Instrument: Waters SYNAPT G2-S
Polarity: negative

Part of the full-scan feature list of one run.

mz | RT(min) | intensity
568.364 | 9.23 | 8.2e3
377.143 | 9.27 | 3.7e4
428.162 | 9.38 | 7.4e3
271.228 | 9.40 | 5.6e3
327.128 | 9.42 | 4.9e4
353.143 | 9.49 | 5.5e4
303.233 | 9.49 | 7.3e3
253.218 | 9.49 | 6.3e3
403.159 | 9.50 | 6.0e3
279.233 | 9.58 | 8.6e4
347.221 | 9.58 | 5.2e3
379.159 | 9.60 | 1.5e5
377.164 | 9.60 | 5.7e3
341.143 | 9.69 | 3.0e4
367.159 | 9.75 | 7.6e3
355.159 | 9.97 | 1.2e5
317.176 | 9.98 | 3.3e4
381.175 | 10.02 | 1.1e5
281.249 | 10.02 | 1.6e4
369.175 | 10.18 | 7.6e3
369.174 | 10.30 | 6.5e3
836.584 | 10.37 | 1.4e4
265.148 | 10.42 | 4.7e4
383.190 | 10.68 | 8.7e4
309.174 | 10.75 | 1.7e4
297.153 | 10.75 | 6.9e3
353.201 | 10.93 | 9.4e3
397.227 | 11.05 | 5.6e3
421.227 | 11.06 | 1.5e4
293.179 | 11.13 | 4.5e4
311.169 | 11.15 | 1.9e4
337.206 | 11.50 | 7.2e3
325.184 | 11.63 | 1.5e4
199.997 | 13.29 | 7.5e4
321.044 | 13.29 | 4.8e4
422.984 | 13.29 | 3.9e4
438.958 | 13.29 | 2.0e4
213.976 | 13.29 | 1.7e4
207.994 | 13.29 | 1.6e4
337.039 | 13.29 | 1.5e4
353.034 | 13.29 | 1.3e4
134.894 | 13.29 | 1.2e4
173.997 | 13.29 | 1.2e4
215.991 | 13.29 | 1.1e4
401.002 | 13.29 | 9.2e3
200.995 | 13.29 | 8.1e3
205.978 | 13.29 | 7.8e3
438.979 | 13.29 | 6.0e3
112.985 | 13.31 | 5.2e3
174.956 | 13.36 | 2.2e4
322.887 | 13.36 | 6.8e3
130.966 | 13.36 | 6.4e3
199.996 | 13.49 | 6.6e3
190.928 | 13.54 | 6.0e3
